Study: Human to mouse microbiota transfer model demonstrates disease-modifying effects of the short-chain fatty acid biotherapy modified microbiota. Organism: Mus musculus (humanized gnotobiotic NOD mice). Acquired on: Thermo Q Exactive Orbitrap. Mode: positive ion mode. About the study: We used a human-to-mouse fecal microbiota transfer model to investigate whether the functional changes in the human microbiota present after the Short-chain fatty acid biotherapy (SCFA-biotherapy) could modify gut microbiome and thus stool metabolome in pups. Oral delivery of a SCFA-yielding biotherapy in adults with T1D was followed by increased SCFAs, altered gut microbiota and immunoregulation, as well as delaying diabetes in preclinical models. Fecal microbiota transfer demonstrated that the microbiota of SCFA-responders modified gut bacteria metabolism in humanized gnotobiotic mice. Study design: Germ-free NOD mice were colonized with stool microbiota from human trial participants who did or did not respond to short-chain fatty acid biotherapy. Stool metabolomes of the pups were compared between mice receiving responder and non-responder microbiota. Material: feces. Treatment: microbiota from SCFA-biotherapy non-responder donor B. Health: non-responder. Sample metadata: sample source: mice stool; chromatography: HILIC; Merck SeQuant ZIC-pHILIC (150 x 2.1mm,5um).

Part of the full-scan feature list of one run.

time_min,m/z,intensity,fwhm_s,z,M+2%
12.01,261.095,2.4e6,26,-,-
12.01,234.044,1.1e6,17,-,-
12.04,315.089,2.5e6,30,-,-
12.04,427.183,1.8e6,21,-,-
12.04,209.140,1.6e6,16,-,-
12.04,440.174,1.1e6,6,-,-
12.04,284.136,1.0e6,21,-,-
12.06,285.055,2.2e6,15,-,-
12.06,336.067,1.8e6,19,-,-
12.06,293.150,1.1e6,16,-,-
12.07,211.072,5.1e6,16,1,-
12.07,386.150,1.0e6,16,-,-
12.09,368.218,1.0e6,23,-,-
12.09,356.120,1.0e6,25,-,-
12.09,209.093,1.0e6,19,-,-
12.10,168.066,4.4e6,16,-,-
12.10,363.141,3.7e6,16,1,-
12.10,289.176,1.6e6,15,-,-
12.10,401.167,1.4e6,56,-,-
12.10,631.313,1.1e6,20,-,-
12.12,170.093,5.5e6,16,1,-
12.12,187.072,3.5e6,16,-,-
12.12,304.138,3.3e6,25,-,-
12.12,260.197,2.5e6,27,-,-
12.12,323.653,2.3e6,16,-,-
12.12,317.085,1.2e6,51,-,-
12.12,246.061,1.2e6,14,-,-
12.14,213.124,2.7e6,41,-,-
12.14,217.155,2.4e6,16,-,-
12.14,248.125,1.4e6,31,-,-
12.14,380.182,1.3e6,21,-,-
12.14,301.152,1.2e6,17,-,-
12.14,310.114,1.2e6,20,-,-
12.14,300.121,1.1e6,49,-,-
12.14,352.151,1.0e6,12,-,-
12.15,203.103,4.8e6,19,-,-
12.15,204.124,4.1e6,29,-,-
12.15,196.061,3.2e6,20,-,-
12.15,281.150,2.2e6,19,-,-
12.15,428.179,1.2e6,22,-,-
12.15,373.172,1.1e6,11,-,-
12.17,338.146,2.7e6,19,-,-
12.17,184.109,2.0e6,17,-,-
12.17,218.139,1.4e6,30,-,-
12.17,646.299,1.3e6,15,-,-
12.17,211.145,1.2e6,16,-,-
12.17,235.108,1.1e6,16,-,-
12.18,345.225,1.5e6,20,-,-
12.18,374.041,1.2e6,15,-,-
12.18,421.183,1.2e6,21,-,-
12.18,370.172,1.1e6,19,-,-
12.20,271.141,3.4e6,16,-,-
12.20,318.167,1.7e6,51,-,-
12.20,407.105,1.4e6,51,-,-
12.21,287.160,1.7e6,18,-,-
12.23,280.105,2.7e6,34,-,-
12.23,204.098,1.6e6,39,-,-
12.23,164.046,1.6e6,21,-,-
12.23,156.077,1.0e6,20,-,-
12.24,397.136,2.6e6,18,-,-
12.24,286.142,2.5e6,19,-,-
12.24,147.077,1.9e6,14,-,-
12.24,328.103,1.1e6,32,-,-
12.24,375.237,1.1e6,40,-,-
12.26,411.057,2.9e6,50,-,-
12.26,341.147,1.9e6,14,-,-
12.26,228.033,1.8e6,17,-,-
12.26,425.177,1.4e6,15,-,-
12.26,412.173,1.0e6,32,-,-
12.26,262.149,1.0e6,39,-,-
12.27,276.108,2.5e6,30,-,-
12.27,247.080,1.3e6,76,-,-
12.27,222.077,1.2e6,19,-,-
12.29,203.140,3.4e6,15,-,-
12.29,447.160,1.5e6,10,-,-
12.29,355.162,1.4e6,16,-,-
12.29,433.039,1.2e6,25,-,-
12.30,289.153,5.2e6,15,1,-
12.30,233.064,4.2e6,22,-,-
12.30,388.256,2.8e6,21,1,-
12.30,254.150,2.7e6,14,-,-
12.30,291.119,1.7e6,33,-,-
12.30,367.171,1.3e6,33,-,-
12.30,348.141,1.2e6,27,-,-
12.30,306.156,1.1e6,44,-,-
12.32,371.195,3.6e6,18,1,-
12.32,360.165,2.7e6,35,-,-
12.32,379.208,2.0e6,23,-,-
12.32,146.082,1.8e6,51,-,-
12.32,442.192,1.2e6,21,-,-
12.32,193.071,1.1e6,16,-,-
12.33,241.130,4.7e6,15,-,-
12.33,374.240,2.6e6,21,-,-
12.33,340.162,2.1e6,17,-,-
12.33,207.098,1.1e6,36,-,-
12.33,225.075,1.0e6,35,-,-
12.35,291.155,2.9e6,59,-,-
12.35,194.632,1.2e6,15,-,-
12.36,409.182,3.9e6,12,-,-
12.36,339.154,2.3e6,19,-,-
12.36,339.116,1.4e6,28,-,-
12.36,263.112,1.2e6,18,-,-
12.36,415.171,1.1e6,33,-,-
12.36,118.095,1.1e6,12,-,-
12.38,258.097,4.2e6,34,-,-
12.38,357.179,3.3e6,25,-,-
12.38,413.155,1.9e6,30,-,-
12.38,439.192,1.8e6,25,-,-
12.38,224.129,1.6e6,19,-,-
12.38,461.175,1.6e6,15,-,-
12.39,193.090,5.1e6,23,-,-
12.39,202.095,1.3e6,15,-,-
12.39,513.101,1.2e6,21,-,-
12.39,202.043,1.2e6,9,-,-
12.41,162.076,5.1e6,23,-,-
12.41,219.117,1.7e6,20,-,-
12.41,194.103,1.4e6,39,-,-
12.42,403.183,3.0e6,69,-,-
12.42,371.144,2.0e6,32,-,-
12.42,247.141,1.7e6,16,-,-
12.42,131.082,1.1e6,17,-,-
12.42,372.143,1.0e6,45,-,-
12.44,425.240,1.7e6,15,-,-
12.44,402.150,1.3e6,15,-,-
12.44,230.064,1.0e6,30,-,-
12.45,211.106,3.8e6,14,-,-
12.45,234.134,2.7e6,17,-,-
12.45,216.123,2.5e6,20,-,-
12.45,345.165,1.7e6,17,-,-
12.45,423.175,1.1e6,5,-,-
12.45,193.592,1.1e6,31,-,-
12.47,240.123,5.0e6,15,-,-
12.47,152.057,4.2e6,17,-,-
12.47,328.139,2.4e6,15,-,-
12.47,304.103,2.4e6,75,-,-
12.47,180.102,1.5e6,14,-,-
12.48,299.122,5.1e6,25,-,-
12.48,253.155,1.9e6,16,-,-
12.48,243.098,1.1e6,21,-,-
12.48,323.161,1.1e6,26,-,-
12.50,219.134,2.9e6,26,-,-
12.50,174.039,1.4e6,12,-,-
12.51,343.162,4.8e6,18,-,-
12.51,116.062,3.1e6,5,-,-
12.51,238.093,2.4e6,15,-,-
12.51,203.053,1.7e6,47,-,-
12.51,260.075,1.4e6,18,-,-
12.51,348.127,1.1e6,17,-,-
12.53,258.134,4.4e6,19,-,-
12.53,348.193,1.2e6,13,-,-
12.53,243.134,1.1e6,20,-,-
12.53,229.081,1.0e6,30,-,-
12.54,245.064,5.0e6,32,-,-
12.54,214.071,3.3e6,25,-,-
12.54,201.088,2.8e6,52,-,-
12.54,187.058,1.6e6,29,-,-
12.54,167.082,1.2e6,12,-,-
12.54,190.072,1.0e6,41,-,-
12.54,368.218,1.0e6,16,-,-
12.56,316.101,2.1e6,29,-,-
12.56,116.036,1.3e6,11,-,-
12.57,367.150,1.8e6,35,-,-
12.57,381.165,1.5e6,26,-,-
12.57,427.245,1.1e6,15,-,-
12.59,407.166,2.6e6,15,-,-
12.59,307.093,1.6e6,13,-,-
12.59,385.161,1.3e6,6,-,-
12.59,234.918,1.0e6,60,-,-
12.60,116.078,5.1e6,15,-,-
12.60,359.163,2.3e6,15,-,-
12.60,273.002,1.7e6,18,-,-
12.60,370.112,1.5e6,25,-,-
12.62,116.082,4.1e6,5,-,-
12.62,284.100,3.4e6,20,-,-
12.62,224.056,2.2e6,12,-,-
12.62,247.166,9.9e5,23,-,-
12.63,116.064,5.1e6,6,-,-
12.63,244.130,4.5e6,23,-,-
12.63,294.119,4.2e6,35,-,-
12.63,327.157,2.6e6,16,-,-
12.63,116.039,2.0e6,15,-,-
12.63,246.038,1.3e6,18,-,-
12.65,231.134,5.4e6,12,-,-
12.65,287.134,2.2e6,13,-,-
12.65,390.187,2.0e6,15,-,-
12.65,312.155,1.4e6,15,-,-
12.65,331.150,1.2e6,19,-,-
12.65,132.066,1.1e6,24,-,-
12.65,494.263,1.1e6,23,-,-
12.67,117.068,3.8e6,15,-,-
12.67,200.176,2.6e6,20,-,-
12.67,176.129,1.8e6,15,-,-
12.67,223.082,1.3e6,42,-,-
12.67,306.081,1.3e6,18,-,-
12.67,371.181,1.0e6,22,-,-
12.67,168.066,1.0e6,11,-,-
12.68,138.053,3.6e6,16,-,-
12.68,383.154,3.5e6,25,-,-
12.68,245.114,2.6e6,41,-,-
12.68,259.092,2.2e6,37,-,-
